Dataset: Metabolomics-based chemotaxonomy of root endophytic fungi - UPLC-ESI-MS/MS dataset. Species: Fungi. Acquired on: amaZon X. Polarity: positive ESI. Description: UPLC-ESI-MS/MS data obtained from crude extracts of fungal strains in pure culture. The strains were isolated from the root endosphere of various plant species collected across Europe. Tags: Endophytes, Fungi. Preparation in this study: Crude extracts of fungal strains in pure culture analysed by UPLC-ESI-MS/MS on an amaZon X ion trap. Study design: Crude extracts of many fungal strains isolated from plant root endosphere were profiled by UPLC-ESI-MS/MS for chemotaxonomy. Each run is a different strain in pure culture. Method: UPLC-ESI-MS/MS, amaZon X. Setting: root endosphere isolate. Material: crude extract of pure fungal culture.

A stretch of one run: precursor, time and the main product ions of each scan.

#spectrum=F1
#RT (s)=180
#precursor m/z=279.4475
idx | Product m/z | abundance
1 | 109.033 | 10
2 | 113.145 | 9
3 | 135.083 | 21
4 | 149.055 | 11
5 | 152.971 | 9
6 | 180.011 | 100
7 | 182.046 | 17
8 | 190.979 | 10
9 | 192.992 | 9
10 | 207.117 | 10
11 | 208.028 | 15
12 | 210.011 | 8
13 | 231.000 | 8
14 | 243.277 | 11
15 | 245.266 | 9
16 | 256.059 | 17
17 | 261.056 | 18
18 | 263.931 | 9
$$$$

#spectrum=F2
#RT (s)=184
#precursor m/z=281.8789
idx | Product m/z | abundance
1 | 111.126 | 18
2 | 121.095 | 11
3 | 123.050 | 10
4 | 135.137 | 24
5 | 139.141 | 15
6 | 149.112 | 26
7 | 163.128 | 19
8 | 170.115 | 15
9 | 180.024 | 100
10 | 181.015 | 17
11 | 182.035 | 15
12 | 191.105 | 12
13 | 221.045 | 20
14 | 247.239 | 94
15 | 249.144 | 11
16 | 252.180 | 9
17 | 263.197 | 18
18 | 265.206 | 85
$$$$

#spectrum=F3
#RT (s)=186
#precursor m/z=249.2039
idx | Product m/z | abundance
1 | 105.116 | 41
2 | 114.987 | 34
3 | 120.145 | 39
4 | 121.886 | 76
5 | 122.130 | 31
6 | 151.129 | 44
7 | 163.022 | 55
8 | 172.021 | 38
9 | 186.937 | 23
10 | 202.975 | 100
11 | 205.167 | 41
12 | 206.959 | 49
13 | 212.209 | 35
14 | 212.990 | 24
15 | 229.115 | 60
16 | 230.981 | 67
17 | 231.190 | 33
18 | 237.834 | 65
$$$$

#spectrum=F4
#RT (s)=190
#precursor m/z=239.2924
idx | Product m/z | abundance
1 | 108.997 | 20
2 | 133.088 | 18
3 | 135.084 | 19
4 | 137.062 | 30
5 | 151.092 | 26
6 | 153.007 | 21
7 | 165.007 | 100
8 | 176.999 | 83
9 | 177.130 | 20
10 | 178.089 | 21
11 | 178.932 | 37
12 | 192.943 | 21
13 | 194.905 | 37
14 | 203.057 | 22
15 | 209.035 | 47
16 | 211.021 | 20
17 | 219.116 | 29
18 | 221.034 | 66
$$$$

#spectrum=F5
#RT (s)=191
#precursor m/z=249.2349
idx | Product m/z | abundance
1 | 119.993 | 35
2 | 122.051 | 52
3 | 149.147 | 18
4 | 169.022 | 30
5 | 180.016 | 72
6 | 185.047 | 22
7 | 189.084 | 14
8 | 202.053 | 24
9 | 203.028 | 55
10 | 203.991 | 33
11 | 205.075 | 29
12 | 210.928 | 20
13 | 212.116 | 29
14 | 219.102 | 73
15 | 221.054 | 26
16 | 230.061 | 66
17 | 231.009 | 100
18 | 232.024 | 23
$$$$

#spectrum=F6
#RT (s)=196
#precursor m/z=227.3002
idx | Product m/z | abundance
1 | 111.060 | 3
2 | 114.069 | 8
3 | 135.086 | 3
4 | 147.116 | 3
5 | 149.018 | 8
6 | 167.059 | 8
7 | 169.081 | 12
8 | 183.006 | 14
9 | 185.033 | 3
10 | 190.178 | 5
11 | 191.027 | 24
12 | 197.897 | 3
13 | 208.045 | 3
14 | 209.053 | 100
15 | 209.979 | 6
16 | 210.140 | 3
17 | 224.911 | 3
18 | 225.134 | 2
$$$$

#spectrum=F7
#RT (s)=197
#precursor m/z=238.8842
idx | Product m/z | abundance
1 | 117.997 | 38
2 | 123.106 | 47
3 | 126.994 | 40
4 | 129.001 | 19
5 | 132.995 | 41
6 | 135.155 | 58
7 | 151.003 | 28
8 | 162.817 | 34
9 | 163.146 | 27
10 | 164.178 | 28
11 | 164.998 | 27
12 | 176.981 | 49
13 | 192.960 | 57
14 | 195.081 | 59
15 | 196.903 | 39
16 | 203.114 | 65
17 | 219.106 | 100
18 | 221.046 | 100
$$$$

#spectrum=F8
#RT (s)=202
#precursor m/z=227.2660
idx | Product m/z | abundance
1 | 124.928 | 8
2 | 135.084 | 5
3 | 136.959 | 4
4 | 149.085 | 4
5 | 155.166 | 14
6 | 164.918 | 17
7 | 167.066 | 9
8 | 177.052 | 5
9 | 180.898 | 7
10 | 183.043 | 11
11 | 185.043 | 17
12 | 186.987 | 7
13 | 197.095 | 9
14 | 206.910 | 23
15 | 207.216 | 9
16 | 207.993 | 18
17 | 209.088 | 100
18 | 224.915 | 13
$$$$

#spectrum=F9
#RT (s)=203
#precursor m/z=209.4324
idx | Product m/z | abundance
1 | 103.086 | 9
2 | 107.113 | 28
3 | 117.147 | 13
4 | 135.136 | 5
5 | 149.096 | 100
6 | 163.062 | 28
7 | 164.991 | 12
8 | 189.075 | 20
9 | 189.959 | 13
10 | 191.076 | 25
$$$$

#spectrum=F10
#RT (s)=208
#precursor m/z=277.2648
idx | Product m/z | abundance
1 | 140.913 | 38
2 | 168.116 | 63
3 | 171.084 | 50
4 | 180.991 | 60
5 | 184.897 | 34
6 | 191.866 | 41
7 | 193.147 | 62
8 | 215.145 | 83
9 | 217.126 | 62
10 | 232.948 | 52
11 | 236.959 | 38
12 | 239.959 | 35
13 | 241.116 | 34
14 | 244.994 | 63
15 | 257.056 | 55
16 | 258.162 | 85
17 | 259.106 | 100
18 | 260.147 | 95
$$$$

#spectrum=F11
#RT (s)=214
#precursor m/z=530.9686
idx | Product m/z | abundance
1 | 277.015 | 100
2 | 277.983 | 9
3 | 401.073 | 12
4 | 402.034 | 4
5 | 475.017 | 41
$$$$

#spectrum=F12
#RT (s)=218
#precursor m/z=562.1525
idx | Product m/z | abundance
1 | 237.037 | 10
2 | 442.964 | 10
3 | 446.970 | 100
4 | 447.977 | 27
5 | 456.924 | 9
6 | 463.929 | 10
7 | 470.993 | 10
8 | 485.937 | 11
9 | 486.919 | 69
10 | 487.932 | 22
11 | 497.021 | 15
12 | 503.959 | 54
13 | 504.952 | 30
14 | 514.966 | 52
15 | 528.953 | 23
16 | 543.913 | 14
17 | 544.921 | 11
18 | 546.891 | 12
$$$$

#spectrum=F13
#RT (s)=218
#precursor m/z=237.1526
idx | Product m/z | abundance
1 | 109.062 | 5
2 | 111.020 | 9
3 | 119.121 | 10
4 | 121.081 | 5
5 | 123.002 | 4
6 | 137.074 | 52
7 | 138.999 | 19
8 | 145.048 | 12
9 | 147.065 | 6
10 | 148.966 | 34
11 | 151.021 | 13
12 | 162.951 | 10
13 | 165.014 | 21
14 | 166.983 | 7
15 | 178.979 | 6
16 | 190.981 | 9
17 | 192.973 | 100
18 | 218.983 | 8
$$$$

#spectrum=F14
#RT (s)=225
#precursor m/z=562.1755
idx | Product m/z | abundance
1 | 236.966 | 11
2 | 275.018 | 16
3 | 309.052 | 18
4 | 442.963 | 14
5 | 446.952 | 100
6 | 447.958 | 25
7 | 457.077 | 18
8 | 470.999 | 16
9 | 486.991 | 60
10 | 496.980 | 11
11 | 503.950 | 88
12 | 504.940 | 31
13 | 514.950 | 72
14 | 515.947 | 22
15 | 528.921 | 23
16 | 543.945 | 31
17 | 544.951 | 17
18 | 546.941 | 15
$$$$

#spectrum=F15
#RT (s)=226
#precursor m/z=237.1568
idx | Product m/z | abundance
1 | 109.057 | 8
2 | 111.063 | 20
3 | 127.017 | 6
4 | 137.059 | 59
5 | 139.048 | 19
6 | 145.046 | 9
7 | 147.038 | 11
8 | 148.998 | 53
9 | 150.990 | 14
10 | 154.981 | 5
11 | 163.139 | 6
12 | 164.989 | 19
13 | 166.997 | 6
14 | 175.018 | 7
15 | 176.993 | 5
16 | 178.996 | 7
17 | 190.981 | 6
18 | 192.977 | 100
$$$$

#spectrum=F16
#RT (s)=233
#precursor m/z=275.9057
idx | Product m/z | abundance
1 | 144.022 | 8
2 | 160.146 | 7
3 | 172.936 | 8
4 | 174.022 | 11
5 | 205.053 | 11
6 | 211.085 | 9
7 | 218.053 | 11
8 | 220.116 | 16
9 | 225.928 | 15
10 | 230.985 | 100
11 | 231.959 | 81
12 | 232.919 | 17
13 | 238.897 | 20
14 | 245.104 | 10
15 | 247.014 | 23
16 | 251.803 | 8
17 | 257.049 | 29
18 | 258.146 | 7
$$$$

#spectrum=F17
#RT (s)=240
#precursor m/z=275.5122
idx | Product m/z | abundance
1 | 147.084 | 22
2 | 151.147 | 25
3 | 201.044 | 23
4 | 208.053 | 27
5 | 226.115 | 22
6 | 227.116 | 44
7 | 229.102 | 24
8 | 230.941 | 78
9 | 232.002 | 78
10 | 233.042 | 25
11 | 238.042 | 100
12 | 239.084 | 26
13 | 242.990 | 29
14 | 252.179 | 49
15 | 252.862 | 33
16 | 257.084 | 32
17 | 257.920 | 61
18 | 273.961 | 30
$$$$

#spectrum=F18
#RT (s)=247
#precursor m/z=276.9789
idx | Product m/z | abundance
1 | 105.116 | 73
2 | 133.115 | 40
3 | 134.016 | 61
4 | 143.095 | 57
5 | 169.084 | 92
6 | 171.084 | 70
7 | 175.023 | 99
8 | 189.000 | 43
9 | 207.147 | 76
10 | 228.897 | 50
11 | 230.897 | 71
12 | 231.965 | 55
13 | 244.924 | 80
14 | 247.115 | 51
15 | 257.010 | 71
16 | 257.271 | 75
17 | 258.957 | 100
18 | 274.865 | 47
$$$$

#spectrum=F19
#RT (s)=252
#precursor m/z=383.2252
idx | Product m/z | abundance
1 | 177.049 | 3
2 | 205.055 | 63
3 | 206.050 | 9
4 | 221.023 | 100
5 | 222.029 | 12
6 | 223.019 | 12
7 | 263.043 | 6
8 | 265.050 | 2
9 | 304.983 | 4
10 | 365.024 | 3
$$$$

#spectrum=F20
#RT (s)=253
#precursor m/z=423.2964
idx | Product m/z | abundance
1 | 200.991 | 3
2 | 202.986 | 13
3 | 243.041 | 26
4 | 243.990 | 3
5 | 260.997 | 100
6 | 261.980 | 11
7 | 335.147 | 2
8 | 343.053 | 2
9 | 360.991 | 2
10 | 362.084 | 2
11 | 380.142 | 2
12 | 400.773 | 2
13 | 405.035 | 19
14 | 406.094 | 5
15 | 406.947 | 4
$$$$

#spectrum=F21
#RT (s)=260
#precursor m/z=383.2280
idx | Product m/z | abundance
1 | 139.070 | 18
2 | 167.990 | 8
3 | 181.994 | 39
4 | 186.009 | 12
5 | 205.065 | 53
6 | 210.017 | 25
7 | 221.054 | 86
8 | 222.009 | 12
9 | 223.153 | 8
10 | 225.903 | 6
11 | 228.000 | 100
12 | 233.069 | 10
13 | 246.008 | 63
14 | 282.067 | 60
15 | 320.046 | 6
16 | 338.121 | 6
17 | 365.086 | 11
18 | 366.068 | 47
$$$$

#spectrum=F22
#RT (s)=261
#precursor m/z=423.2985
idx | Product m/z | abundance
1 | 173.020 | 12
2 | 203.057 | 6
3 | 211.078 | 39
4 | 212.055 | 14
5 | 213.076 | 100
6 | 213.997 | 6
7 | 261.047 | 15
8 | 309.083 | 8
9 | 336.065 | 6
10 | 379.011 | 10
11 | 385.743 | 7
12 | 386.895 | 6
13 | 403.204 | 7
14 | 404.075 | 21
15 | 405.143 | 87
16 | 406.100 | 21
17 | 407.215 | 7
18 | 411.304 | 7
$$$$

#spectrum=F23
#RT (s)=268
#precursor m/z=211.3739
idx | Product m/z | abundance
1 | 107.053 | 12
2 | 121.042 | 43
3 | 129.084 | 75
4 | 130.958 | 5
5 | 135.116 | 18
6 | 149.083 | 67
7 | 151.021 | 27
8 | 153.043 | 100
9 | 163.023 | 17
10 | 164.053 | 24
11 | 164.866 | 16
12 | 166.084 | 15
13 | 167.051 | 68
14 | 168.988 | 8
15 | 179.054 | 11
16 | 181.970 | 16
17 | 191.000 | 80
18 | 194.990 | 16
$$$$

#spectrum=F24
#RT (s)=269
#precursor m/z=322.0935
idx | Product m/z | abundance
1 | 134.037 | 25
2 | 137.084 | 20
3 | 191.128 | 29
4 | 199.084 | 41
5 | 219.002 | 20
6 | 221.024 | 24
7 | 260.072 | 19
8 | 261.042 | 32
9 | 263.010 | 46
10 | 274.089 | 33
11 | 277.072 | 21
12 | 290.063 | 100
13 | 291.059 | 40
14 | 302.035 | 45
15 | 303.036 | 64
16 | 304.068 | 81
17 | 304.256 | 21
18 | 305.163 | 23
$$$$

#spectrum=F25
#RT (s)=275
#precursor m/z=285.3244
idx | Product m/z | abundance
1 | 139.051 | 13
2 | 141.102 | 6
3 | 181.084 | 8
4 | 183.026 | 30
5 | 195.016 | 22
6 | 197.062 | 10
7 | 205.049 | 100
8 | 206.071 | 12
9 | 207.051 | 14
10 | 219.058 | 49
11 | 221.095 | 9
12 | 223.046 | 45
13 | 225.079 | 27
14 | 237.048 | 60
15 | 241.108 | 6
16 | 249.048 | 22
17 | 265.173 | 6
18 | 267.067 | 36
$$$$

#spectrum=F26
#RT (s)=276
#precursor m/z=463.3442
idx | Product m/z | abundance
1 | 237.055 | 3
2 | 259.024 | 4
3 | 301.080 | 9
4 | 303.072 | 3
5 | 319.076 | 100
6 | 320.096 | 18
7 | 321.082 | 4
8 | 361.073 | 3
9 | 383.019 | 3
10 | 401.041 | 16
11 | 402.036 | 6
12 | 419.051 | 8
13 | 420.006 | 3
14 | 427.090 | 3
15 | 444.095 | 4
16 | 445.029 | 24
17 | 446.022 | 6
18 | 447.070 | 3
$$$$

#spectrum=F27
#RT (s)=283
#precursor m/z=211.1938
idx | Product m/z | abundance
1 | 105.125 | 20
2 | 123.061 | 28
3 | 141.076 | 55
4 | 145.147 | 9
5 | 151.178 | 23
6 | 153.052 | 4
7 | 161.039 | 31
8 | 165.085 | 10
9 | 174.966 | 34
10 | 178.998 | 22
11 | 193.043 | 100
$$$$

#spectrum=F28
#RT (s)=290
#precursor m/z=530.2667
idx | Product m/z | abundance
1 | 258.920 | 11
2 | 278.946 | 14
3 | 414.930 | 100
4 | 415.948 | 19
5 | 431.946 | 13
6 | 438.997 | 15
7 | 453.979 | 17
8 | 454.998 | 72
9 | 456.029 | 22
10 | 471.977 | 62
11 | 472.946 | 27
12 | 478.977 | 53
13 | 479.978 | 15
14 | 493.977 | 54
15 | 495.019 | 16
16 | 512.000 | 60
17 | 512.986 | 85
18 | 513.999 | 17
$$$$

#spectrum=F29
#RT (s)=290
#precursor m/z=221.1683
idx | Product m/z | abundance
1 | 111.064 | 100
2 | 111.869 | 21
3 | 137.115 | 8
4 | 149.096 | 3
5 | 154.990 | 33
6 | 163.022 | 13
7 | 174.022 | 24
8 | 179.114 | 3
9 | 190.821 | 48
10 | 191.166 | 4
11 | 193.115 | 34
12 | 201.053 | 10
$$$$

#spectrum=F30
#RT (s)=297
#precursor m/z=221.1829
idx | Product m/z | abundance
1 | 111.080 | 100
2 | 123.114 | 4
3 | 136.931 | 6
4 | 147.148 | 3
5 | 152.980 | 5
6 | 163.147 | 3
7 | 164.900 | 12
8 | 165.080 | 16
9 | 177.132 | 6
10 | 178.956 | 5
11 | 191.010 | 14
12 | 191.131 | 3
13 | 192.179 | 4
14 | 193.028 | 32
15 | 196.959 | 5
16 | 203.022 | 9
$$$$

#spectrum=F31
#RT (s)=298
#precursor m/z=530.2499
idx | Product m/z | abundance
1 | 278.961 | 14
2 | 414.974 | 79
3 | 416.006 | 25
4 | 431.914 | 7
5 | 438.997 | 19
6 | 453.997 | 37
7 | 454.983 | 100
8 | 455.933 | 19
9 | 466.087 | 7
10 | 471.973 | 52
11 | 472.976 | 12
12 | 479.007 | 50
13 | 479.950 | 13
14 | 493.969 | 64
15 | 495.050 | 18
16 | 511.996 | 82
17 | 513.007 | 47
18 | 514.014 | 10
$$$$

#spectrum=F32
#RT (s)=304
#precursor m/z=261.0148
idx | Product m/z | abundance
1 | 139.022 | 67
2 | 167.022 | 56
3 | 177.146 | 26
4 | 187.241 | 33
5 | 188.987 | 8
6 | 216.900 | 38
7 | 217.116 | 15
8 | 219.040 | 100
9 | 223.178 | 19
10 | 231.052 | 7
11 | 233.022 | 57
12 | 240.933 | 3
13 | 243.022 | 19
14 | 243.308 | 25
15 | 244.949 | 2
16 | 251.996 | 22
$$$$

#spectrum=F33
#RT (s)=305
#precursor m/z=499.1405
idx | Product m/z | abundance
1 | 259.035 | 2
2 | 260.025 | 2
3 | 261.007 | 100
4 | 262.035 | 15
5 | 378.053 | 18
6 | 379.049 | 35
7 | 380.067 | 14
8 | 443.022 | 26
$$$$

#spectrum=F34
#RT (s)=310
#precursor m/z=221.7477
idx | Product m/z | abundance
1 | 111.075 | 100
2 | 112.089 | 19
3 | 123.053 | 6
4 | 135.004 | 23
5 | 151.022 | 18
6 | 161.053 | 11
7 | 172.928 | 18
8 | 177.022 | 12
9 | 179.114 | 5
10 | 190.777 | 3
11 | 191.104 | 45
12 | 191.990 | 5
13 | 192.920 | 14
14 | 193.115 | 37
15 | 194.241 | 16
16 | 202.928 | 12
17 | 205.014 | 92
$$$$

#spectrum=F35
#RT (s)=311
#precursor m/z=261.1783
idx | Product m/z | abundance
1 | 119.106 | 100
2 | 145.960 | 40
3 | 156.991 | 33
4 | 178.122 | 65
5 | 181.022 | 48
6 | 200.990 | 24
7 | 215.053 | 60
8 | 218.896 | 19
9 | 234.021 | 39
10 | 241.124 | 79
11 | 241.978 | 86
12 | 245.053 | 25
13 | 250.210 | 39
$$$$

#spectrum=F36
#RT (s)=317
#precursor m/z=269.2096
idx | Product m/z | abundance
1 | 111.107 | 10
2 | 139.041 | 14
3 | 141.007 | 30
4 | 165.045 | 16
5 | 174.199 | 5
6 | 175.025 | 13
7 | 177.090 | 6
8 | 179.173 | 5
9 | 181.094 | 15
10 | 205.054 | 6
11 | 207.069 | 47
12 | 209.071 | 55
13 | 210.058 | 5
14 | 218.997 | 11
15 | 225.048 | 33
16 | 233.066 | 30
17 | 251.060 | 100
18 | 252.065 | 13
$$$$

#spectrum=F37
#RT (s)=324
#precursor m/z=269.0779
idx | Product m/z | abundance
1 | 139.041 | 48
2 | 141.058 | 30
3 | 165.096 | 16
4 | 173.043 | 11
5 | 175.106 | 12
6 | 181.049 | 15
7 | 193.024 | 12
8 | 205.082 | 37
9 | 207.078 | 54
10 | 209.086 | 49
11 | 219.064 | 33
12 | 221.082 | 28
13 | 223.057 | 15
14 | 225.082 | 36
15 | 233.100 | 29
16 | 237.067 | 24
17 | 249.062 | 44
18 | 251.102 | 100
$$$$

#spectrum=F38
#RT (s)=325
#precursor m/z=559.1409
idx | Product m/z | abundance
1 | 261.033 | 2
2 | 289.080 | 10
3 | 290.038 | 5
4 | 291.062 | 100
5 | 292.060 | 16
6 | 293.035 | 9
7 | 310.944 | 4
8 | 323.031 | 6
9 | 539.960 | 2
$$$$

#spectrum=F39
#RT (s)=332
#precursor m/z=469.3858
idx | Product m/z | abundance
1 | 215.085 | 16
2 | 217.023 | 18
3 | 235.105 | 20
4 | 289.053 | 10
5 | 335.156 | 14
6 | 353.148 | 21
7 | 370.151 | 12
8 | 387.253 | 22
9 | 405.150 | 31
10 | 406.200 | 16
11 | 415.168 | 29
12 | 423.186 | 16
13 | 424.106 | 11
14 | 433.152 | 75
15 | 434.194 | 19
16 | 451.180 | 100
17 | 452.135 | 33
18 | 453.192 | 12
$$$$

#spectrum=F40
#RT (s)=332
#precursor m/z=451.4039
idx | Product m/z | abundance
1 | 201.166 | 13
2 | 217.058 | 16
3 | 311.075 | 13
4 | 313.043 | 21
5 | 335.152 | 20
6 | 337.090 | 10
7 | 349.172 | 14
8 | 353.070 | 33
9 | 369.088 | 10
10 | 387.138 | 31
11 | 388.217 | 15
12 | 405.211 | 30
13 | 407.090 | 21
14 | 415.180 | 13
15 | 416.131 | 11
16 | 433.155 | 100
17 | 434.136 | 22
18 | 435.185 | 16
$$$$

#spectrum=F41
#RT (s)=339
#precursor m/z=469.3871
idx | Product m/z | abundance
1 | 199.061 | 10
2 | 217.082 | 13
3 | 235.089 | 9
4 | 237.048 | 9
5 | 259.070 | 10
6 | 335.140 | 16
7 | 353.167 | 14
8 | 369.207 | 15
9 | 387.164 | 21
10 | 405.183 | 19
11 | 415.171 | 17
12 | 423.154 | 13
13 | 433.158 | 48
14 | 434.213 | 17
15 | 449.144 | 14
16 | 450.148 | 11
17 | 451.158 | 100
18 | 452.156 | 31
$$$$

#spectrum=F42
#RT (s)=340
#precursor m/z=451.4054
idx | Product m/z | abundance
1 | 197.056 | 14
2 | 217.060 | 12
3 | 237.037 | 30
4 | 323.060 | 13
5 | 335.163 | 17
6 | 349.174 | 10
7 | 353.111 | 12
8 | 369.124 | 17
9 | 387.119 | 10
10 | 389.153 | 10
11 | 391.108 | 10
12 | 405.145 | 32
13 | 407.118 | 10
14 | 415.143 | 17
15 | 419.113 | 17
16 | 433.155 | 100
17 | 434.176 | 32
18 | 435.047 | 21
$$$$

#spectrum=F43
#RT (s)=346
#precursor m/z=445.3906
idx | Product m/z | abundance
1 | 141.026 | 16
2 | 181.065 | 9
3 | 209.080 | 3
4 | 223.058 | 55
5 | 224.083 | 11
6 | 237.016 | 5
7 | 245.053 | 7
8 | 263.003 | 12
9 | 287.096 | 4
10 | 305.040 | 100
11 | 306.045 | 18
12 | 385.074 | 5
13 | 391.062 | 3
14 | 401.062 | 4
15 | 403.077 | 31
16 | 404.098 | 7
17 | 427.067 | 16
18 | 428.114 | 9
$$$$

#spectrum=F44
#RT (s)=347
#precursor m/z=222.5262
idx | Product m/z | abundance
1 | 111.075 | 14
2 | 123.150 | 4
3 | 137.147 | 2
4 | 145.036 | 2
5 | 151.084 | 3
6 | 159.130 | 5
7 | 161.151 | 9
8 | 165.048 | 3
9 | 175.035 | 3
10 | 176.989 | 3
11 | 179.038 | 3
12 | 181.038 | 100
13 | 184.999 | 4
14 | 186.210 | 3
15 | 191.005 | 3
16 | 193.064 | 5
17 | 203.119 | 18
18 | 205.091 | 10
$$$$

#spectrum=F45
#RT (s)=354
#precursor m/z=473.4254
idx | Product m/z | abundance
1 | 162.971 | 6
2 | 190.987 | 8
3 | 193.044 | 11
4 | 219.004 | 58
5 | 237.008 | 100
6 | 238.062 | 12
7 | 305.049 | 7
8 | 321.051 | 19
9 | 389.045 | 27
10 | 390.080 | 7
11 | 399.015 | 10
12 | 417.037 | 9
13 | 419.121 | 7
14 | 437.164 | 10
15 | 454.990 | 30
16 | 455.195 | 14
17 | 456.197 | 16
18 | 457.083 | 25
$$$$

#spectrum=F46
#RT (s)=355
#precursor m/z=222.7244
idx | Product m/z | abundance
1 | 111.080 | 16
2 | 119.117 | 3
3 | 121.086 | 4
4 | 131.124 | 3
5 | 145.143 | 6
6 | 147.111 | 3
7 | 149.039 | 29
8 | 161.011 | 4
9 | 163.058 | 16
10 | 165.141 | 6
11 | 175.139 | 8
12 | 178.967 | 3
13 | 181.171 | 11
14 | 191.046 | 100
15 | 192.071 | 7
16 | 193.057 | 7
17 | 203.019 | 6
18 | 205.103 | 5
$$$$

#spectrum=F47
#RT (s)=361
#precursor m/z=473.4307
idx | Product m/z | abundance
1 | 163.048 | 4
2 | 191.041 | 9
3 | 192.999 | 7
4 | 219.020 | 61
5 | 220.027 | 8
6 | 237.030 | 100
7 | 238.056 | 11
8 | 305.037 | 7
9 | 321.084 | 20
10 | 329.086 | 4
11 | 389.033 | 25
12 | 389.991 | 5
13 | 399.067 | 4
14 | 415.027 | 7
15 | 437.042 | 6
16 | 455.034 | 19
17 | 456.088 | 5
18 | 457.061 | 11
$$$$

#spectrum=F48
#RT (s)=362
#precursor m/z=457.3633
idx | Product m/z | abundance
1 | 191.026 | 3
2 | 193.018 | 5
3 | 219.052 | 34
4 | 220.045 | 4
5 | 221.023 | 63
6 | 222.024 | 10
7 | 223.067 | 5
8 | 237.029 | 100
9 | 238.073 | 15
10 | 238.949 | 2
11 | 305.049 | 9
12 | 373.051 | 7
13 | 395.072 | 2
14 | 400.982 | 2
15 | 421.100 | 3
16 | 438.048 | 3
17 | 439.054 | 14
18 | 440.987 | 2
$$$$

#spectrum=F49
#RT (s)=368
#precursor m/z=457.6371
idx | Product m/z | abundance
1 | 237.054 | 20
2 | 273.024 | 9
3 | 289.037 | 13
4 | 293.065 | 16
5 | 299.040 | 10
6 | 317.050 | 33
7 | 333.057 | 21
8 | 337.095 | 10
9 | 339.041 | 13
10 | 351.142 | 10
11 | 361.063 | 10
12 | 373.120 | 10
13 | 379.093 | 15
14 | 383.097 | 9
15 | 397.067 | 52
16 | 401.049 | 100
17 | 439.115 | 13
18 | 441.103 | 37
$$$$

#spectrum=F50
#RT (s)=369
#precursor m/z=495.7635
idx | Product m/z | abundance
1 | 213.230 | 8
2 | 241.002 | 24
3 | 241.974 | 10
4 | 245.063 | 7
5 | 256.934 | 6
6 | 259.024 | 100
7 | 259.904 | 6
8 | 365.103 | 7
9 | 384.132 | 9
10 | 419.054 | 13
11 | 436.998 | 6
12 | 438.087 | 6
13 | 443.148 | 6
14 | 459.125 | 7
15 | 476.140 | 20
16 | 477.162 | 28
17 | 478.244 | 9
18 | 479.126 | 25
$$$$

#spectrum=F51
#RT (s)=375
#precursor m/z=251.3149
idx | Product m/z | abundance
1 | 139.057 | 59
2 | 145.128 | 16
3 | 149.075 | 8
4 | 151.012 | 9
5 | 161.031 | 12
6 | 163.043 | 13
7 | 167.001 | 40
8 | 168.051 | 49
9 | 173.043 | 13
10 | 177.087 | 17
11 | 178.011 | 7
12 | 191.067 | 8
13 | 193.074 | 10
14 | 201.086 | 8
15 | 205.038 | 32
16 | 208.033 | 8
17 | 209.064 | 45
18 | 233.088 | 100
$$$$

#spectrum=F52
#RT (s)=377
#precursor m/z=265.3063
idx | Product m/z | abundance
1 | 135.077 | 2
2 | 139.068 | 11
3 | 159.106 | 2
4 | 175.118 | 4
5 | 177.056 | 5
6 | 187.107 | 2
7 | 191.062 | 5
8 | 203.045 | 100
9 | 204.082 | 9
10 | 219.022 | 3
11 | 247.051 | 85
12 | 248.083 | 9
$$$$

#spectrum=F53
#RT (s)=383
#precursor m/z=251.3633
idx | Product m/z | abundance
1 | 139.048 | 30
2 | 145.117 | 9
3 | 148.960 | 6
4 | 155.025 | 13
5 | 160.988 | 6
6 | 168.035 | 7
7 | 173.067 | 15
8 | 174.130 | 6
9 | 177.183 | 6
10 | 189.067 | 14
11 | 191.133 | 12
12 | 203.107 | 8
13 | 205.067 | 41
14 | 207.073 | 6
15 | 209.047 | 17
16 | 219.111 | 5
17 | 231.087 | 12
18 | 233.060 | 100
$$$$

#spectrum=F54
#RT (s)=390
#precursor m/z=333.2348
idx | Product m/z | abundance
1 | 228.131 | 2
2 | 258.960 | 2
3 | 263.031 | 6
4 | 264.018 | 3
5 | 272.955 | 7
6 | 286.978 | 6
7 | 288.989 | 70
8 | 289.995 | 19
9 | 290.988 | 13
10 | 292.033 | 3
11 | 304.001 | 13
12 | 304.986 | 100
13 | 306.067 | 12
14 | 314.977 | 30
15 | 315.965 | 6
$$$$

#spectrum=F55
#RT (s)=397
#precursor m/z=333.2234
idx | Product m/z | abundance
1 | 216.926 | 16
2 | 244.961 | 10
3 | 257.051 | 11
4 | 258.218 | 10
5 | 262.988 | 10
6 | 273.024 | 22
7 | 274.995 | 15
8 | 285.098 | 21
9 | 288.989 | 79
10 | 289.950 | 21
11 | 291.019 | 11
12 | 303.972 | 20
13 | 305.000 | 100
14 | 306.078 | 22
15 | 313.095 | 24
16 | 314.204 | 10
17 | 315.138 | 32
18 | 316.007 | 18
$$$$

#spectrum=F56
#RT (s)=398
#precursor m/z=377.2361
idx | Product m/z | abundance
1 | 230.981 | 6
2 | 253.070 | 2
3 | 256.976 | 17
4 | 257.935 | 3
5 | 270.957 | 5
6 | 274.983 | 22
7 | 275.899 | 2
8 | 286.964 | 3
9 | 288.994 | 4
10 | 301.049 | 100
11 | 302.004 | 13
12 | 315.049 | 23
13 | 316.037 | 7
14 | 333.042 | 100
15 | 334.035 | 10
16 | 358.041 | 2
17 | 359.049 | 9
18 | 362.958 | 4
$$$$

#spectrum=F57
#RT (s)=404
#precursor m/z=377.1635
idx | Product m/z | abundance
1 | 126.045 | 100
2 | 221.082 | 4
3 | 233.013 | 18
4 | 251.088 | 6
5 | 256.964 | 5
6 | 274.950 | 4
7 | 289.063 | 3
8 | 290.009 | 3
9 | 291.065 | 3
10 | 301.041 | 33
11 | 313.197 | 4
12 | 315.069 | 8
13 | 329.170 | 5
14 | 331.021 | 4
15 | 333.054 | 17
16 | 357.097 | 22
17 | 358.081 | 31
18 | 359.087 | 19
$$$$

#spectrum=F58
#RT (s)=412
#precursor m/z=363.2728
idx | Product m/z | abundance
1 | 183.986 | 20
2 | 187.121 | 21
3 | 219.102 | 15
4 | 232.960 | 18
5 | 259.152 | 10
6 | 267.161 | 21
7 | 277.313 | 14
8 | 301.071 | 100
9 | 302.042 | 16
10 | 303.058 | 13
11 | 318.087 | 13
12 | 335.138 | 15
13 | 343.247 | 13
14 | 344.193 | 12
15 | 345.207 | 21
16 | 346.149 | 10
17 | 350.038 | 15
18 | 351.038 | 17
$$$$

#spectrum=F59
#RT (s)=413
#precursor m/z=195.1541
idx | Product m/z | abundance
1 | 107.053 | 21
2 | 133.021 | 14
3 | 135.022 | 19
4 | 148.956 | 10
5 | 150.942 | 65
6 | 165.045 | 100
7 | 166.053 | 25
$$$$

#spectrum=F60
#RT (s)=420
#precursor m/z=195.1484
idx | Product m/z | abundance
1 | 103.044 | 6
2 | 107.143 | 16
3 | 111.146 | 52
4 | 147.053 | 29
5 | 165.116 | 70
6 | 174.994 | 100
7 | 175.151 | 19
8 | 177.094 | 6
$$$$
